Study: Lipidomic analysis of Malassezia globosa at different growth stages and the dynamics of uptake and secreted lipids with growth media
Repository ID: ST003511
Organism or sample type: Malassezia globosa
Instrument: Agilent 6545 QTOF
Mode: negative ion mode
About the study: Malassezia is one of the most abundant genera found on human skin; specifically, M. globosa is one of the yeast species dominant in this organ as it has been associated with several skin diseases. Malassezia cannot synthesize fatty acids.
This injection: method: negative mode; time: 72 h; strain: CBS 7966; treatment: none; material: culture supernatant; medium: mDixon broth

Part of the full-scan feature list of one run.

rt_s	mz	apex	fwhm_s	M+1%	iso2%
1342	472.386	9.9e2	8	-	-
1344	297.048	1.9e3	3	-	-
1344	824.636	9.3e2	5	-	-
1344	461.331	9.3e2	10	-	-
1345	557.371	1.4e3	11	-	-
1345	747.619	1.0e3	31	-	-
1345	1715.369	1.6e3	6	135	-
1345	248.960	9.8e2	3	-	-
1345	1601.373	2.0e3	5	139	-
1346	371.067	1.1e3	6	-	-
1347	162.007	1.1e3	4	-	-
1348	756.628	1.5e3	4	-	-
1348	462.313	1.5e3	12	-	-
1349	530.321	1.5e3	23	-	-
1349	513.327	9.4e2	4	-	-
1350	207.011	1.1e3	6	-	-
1350	146.012	1.0e3	5	-	-
1351	531.318	2.2e3	23	-	-
1351	825.630	1.3e3	20	-	-
1351	161.005	9.2e2	7	-	-
1352	143.901	1.9e3	15	-	-
1353	415.308	1.5e3	7	-	-
1353	102.005	1.6e3	2	-	-
1353	444.355	9.3e2	7	-	-
1354	157.013	1.7e3	3	-	-
1354	170.833	1.1e3	2	-	-
1354	558.333	1.0e3	4	-	-
1354	284.269	9.1e2	6	-	-
1355	235.023	1.0e3	4	-	-
1356	532.319	9.6e2	8	-	-
1356	415.321	1.7e3	5	-	-
1356	218.928	1.3e3	3	-	-
1357	297.153	1.1e3	8	-	-
1357	175.873	9.2e2	3	-	-
1358	573.309	9.2e2	12	-	-
1358	206.014	1.1e3	2	-	-
1358	558.315	9.8e2	4	-	-
1358	1094.734	1.3e3	4	48	-
1359	448.317	1.0e3	7	-	-
1359	248.961	9.3e2	12	-	-
1360	415.320	1.9e3	3	-	-
1360	769.623	1.3e3	2	64	-
1360	414.328	1.1e3	3	-	-
1360	161.005	1.0e3	10	-	-
1360	202.999	1.6e3	7	-	-
1361	240.061	1.7e3	5	-	-
1361	607.461	1.3e3	7	-	-
1361	413.310	2.3e3	9	-	-
1361	416.325	2.3e3	13	-	-
1361	566.382	2.1e3	7	-	-
1361	314.080	1.6e3	5	-	-
1361	1528.355	9.3e2	6	-	-
1361	1819.434	1.6e3	4	133	-
1361	217.054	1.3e3	5	-	-
1361	431.302	1.1e3	3	-	-
1361	272.985	9.3e2	2	-	-
1361	412.313	9.2e2	11	-	-
1362	500.365	2.0e3	6	-	-
1362	191.001	1.9e3	8	-	-
1362	275.057	1.7e3	6	-	-
1362	1601.373	1.6e3	5	123	-
1362	104.021	1.4e3	3	-	-
1362	177.002	9.7e2	3	-	-
1362	713.623	1.5e3	5	-	-
1362	1529.354	1.3e3	5	107	71
1362	502.365	1.3e3	6	51	-
1362	274.060	1.2e3	3	-	-
1362	431.300	1.2e3	7	-	-
1362	510.320	1.1e3	7	-	-
1362	528.453	1.0e3	8	-	-
1362	173.061	9.6e2	12	-	-
1362	202.002	9.4e2	7	-	-
1362	543.444	9.4e2	5	-	-
1362	415.316	2.4e3	11	-	-
1362	453.291	2.1e3	9	44	28
1362	289.058	1.9e3	4	-	-
1362	261.005	1.8e3	6	-	-
1362	313.219	1.7e3	7	-	-
1362	1657.400	1.5e3	3	-	-
1362	264.056	1.2e3	8	-	-
1362	114.005	1.1e3	7	-	-
1363	1605.373	1.6e3	7	80	63
1363	204.017	1.5e3	5	-	-
1363	216.053	1.0e3	3	-	-
1363	1527.354	9.3e2	5	-	-
1363	1794.437	9.2e2	5	-	-
1363	232.013	2.1e3	8	-	-
1363	371.067	1.9e3	4	-	-
1363	144.052	1.6e3	6	-	-
1363	399.312	1.6e3	9	43	-
1363	205.053	1.4e3	11	-	-
1363	200.059	1.1e3	10	-	-
1363	225.027	9.5e2	3	-	-
1363	145.049	2.5e3	6	-	-
1363	115.002	2.0e3	7	-	-
1363	260.008	1.3e3	5	-	-
1363	567.383	1.2e3	5	-	-
1363	174.007	1.1e3	7	-	-
1363	265.052	1.1e3	8	-	-
1363	248.962	9.9e2	3	-	-
